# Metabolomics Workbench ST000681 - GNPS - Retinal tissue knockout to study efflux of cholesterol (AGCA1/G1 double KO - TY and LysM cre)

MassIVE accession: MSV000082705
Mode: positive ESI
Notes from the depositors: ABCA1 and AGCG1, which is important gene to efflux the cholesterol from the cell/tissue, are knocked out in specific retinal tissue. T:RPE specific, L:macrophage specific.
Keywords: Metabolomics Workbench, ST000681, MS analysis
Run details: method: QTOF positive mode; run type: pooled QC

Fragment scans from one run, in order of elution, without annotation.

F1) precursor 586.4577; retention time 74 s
544.3414 100
481.2006 17
449.3464 22
449.1829 7
424.3464 4
415.2553 5
184.0726 64
133.0854 5

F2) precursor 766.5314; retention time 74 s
766.5324 100
749.5056 8
586.4550 20
586.2249 4
544.3398 35
481.1998 6
449.3442 8
415.2592 5
184.0721 10
133.0846 4

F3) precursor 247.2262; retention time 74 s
247.2255 10
181.9912 15
149.0213 100
142.0928 10
134.0938 6
133.0644 11
121.0992 4
121.0313 4
85.1035 9
57.0780 5

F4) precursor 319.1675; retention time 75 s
247.2362 21
247.1445 10
205.1765 24
191.1456 12
188.0896 18
175.1149 12
149.1091 11
149.0228 100
147.1165 11
133.0652 30

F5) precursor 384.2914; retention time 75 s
367.2787 36
367.2620 56
352.3031 28
352.2565 29
335.2804 100
319.1667 56
302.1543 25
133.0641 32
88.1130 68
59.0523 31

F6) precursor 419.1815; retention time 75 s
419.1833 100
384.3376 23
384.3005 29
367.2766 28
367.2569 10
352.3136 11
352.2291 18
335.2791 31
319.1693 14
175.1325 11

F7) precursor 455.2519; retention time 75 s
455.2536 55
419.3105 11
419.1790 100
384.3231 19
384.2928 9
367.2733 33
335.2803 17
319.1684 12
119.0850 31
59.0625 84

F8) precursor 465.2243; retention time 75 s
465.2205 100
455.3833 6
455.2822 8
455.2483 36
455.1645 14
419.1845 46
405.1653 25
384.3402 7
367.2684 13
335.2798 12

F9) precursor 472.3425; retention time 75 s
472.3413 30
465.2219 100
455.2451 66
455.1693 15
419.1857 26
405.1671 32
384.3004 5
367.2742 6
335.2765 6
119.0855 45

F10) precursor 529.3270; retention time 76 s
529.3259 77
472.3420 54
472.2732 15
465.2241 89
455.2453 100
455.1698 10
419.1768 21
405.1694 29
263.1293 10
59.0626 25

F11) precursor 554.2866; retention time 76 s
554.2861 35
548.2751 100
529.3263 51
505.2319 32
472.3480 18
465.2210 33
455.2446 45
413.2671 35
407.2525 12
405.1725 14

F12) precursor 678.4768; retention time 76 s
678.4801 100
661.4486 15
568.3410 97
550.3318 7
548.2758 5
184.0728 29
133.0856 4

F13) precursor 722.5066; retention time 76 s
722.5063 100
705.4753 12
678.4801 73
661.4515 14
568.3395 37
291.2294 6
247.2025 3
133.0857 4

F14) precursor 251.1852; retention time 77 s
251.1864 15
249.1889 10
249.1597 7
249.1115 20
231.1098 7
151.0778 9
149.0247 19
133.0638 100
121.0323 6
59.0514 10

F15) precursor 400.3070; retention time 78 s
314.2133 21
291.2540 20
279.2341 17
279.1724 37
249.1620 17
249.1116 75
167.0339 15
149.0232 100
133.0654 97
88.1121 17

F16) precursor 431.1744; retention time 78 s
431.1746 100
425.1440 5
400.3416 7
375.1142 17
319.0500 6
291.1551 6
249.1118 14
223.0518 7
147.1180 5
133.0650 10

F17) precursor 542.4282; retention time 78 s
542.4249 41
526.2935 100
525.4031 5
520.3373 9
508.2796 8
431.1731 16
385.2746 98
371.2239 11
133.0855 6

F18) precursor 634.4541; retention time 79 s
634.4520 100
617.4247 18
610.3477 24
542.4296 10
526.2896 15
385.2722 13
291.2302 6
184.0721 12
177.1105 3
133.0846 5

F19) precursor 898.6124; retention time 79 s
898.6100 13
634.4515 100
617.4272 20
610.3519 13
542.4229 6
526.2897 7
385.2714 6
291.2322 5

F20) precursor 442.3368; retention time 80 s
442.3411 7
425.3051 4
371.1984 100
332.3300 13
215.0834 9
159.0197 21

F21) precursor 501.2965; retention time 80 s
501.2945 59
498.3990 47
498.3382 16
481.3681 11
442.3467 6
425.3173 7
371.1972 100
332.3305 13
327.2029 24
59.0622 47

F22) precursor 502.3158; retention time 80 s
498.4010 57
498.3390 20
485.3450 57
481.3726 18
371.1981 99
361.2724 100
359.2061 26
327.2063 23
88.1135 22
59.0619 17

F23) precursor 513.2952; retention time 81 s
513.2936 27
502.3724 87
502.2982 100
501.2957 46
498.4019 32
485.3498 58
371.1971 48
361.2721 74
359.2070 19
327.2002 13

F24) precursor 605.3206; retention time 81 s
605.3221 43
590.4268 100
573.3967 29
546.3948 32
529.3745 12
447.2578 4
291.2316 10
59.0628 7

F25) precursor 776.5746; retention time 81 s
776.5726 85
688.5193 100
605.3189 9
591.3550 11
590.4218 16
573.4006 4
503.3034 21
177.1114 5
133.0852 6

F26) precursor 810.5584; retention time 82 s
810.5551 47
776.5745 100
688.5194 67
605.3293 5
591.3586 15
590.4294 8
503.3066 11

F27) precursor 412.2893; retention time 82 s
412.2857 9
410.3503 14
410.2766 7
395.2676 13
393.3209 13
358.3673 100
341.0940 8
309.2079 28
281.2118 11
239.1483 16

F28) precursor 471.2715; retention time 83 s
412.2945 17
410.3405 21
395.2899 8
395.2611 16
393.3214 15
358.3669 100
309.2049 27
281.2166 10
239.1466 21
119.0853 23

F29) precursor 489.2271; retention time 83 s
489.2296 88
471.2753 55
471.1543 15
415.2172 37
412.2939 22
395.2570 15
358.3690 60
281.1421 14
119.0845 18
59.0629 100

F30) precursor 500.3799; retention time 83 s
500.3821 12
496.3403 100
489.2267 13
483.3527 6
478.3188 5
471.2770 9
415.2107 8
358.3707 5
184.0726 89
119.0857 5
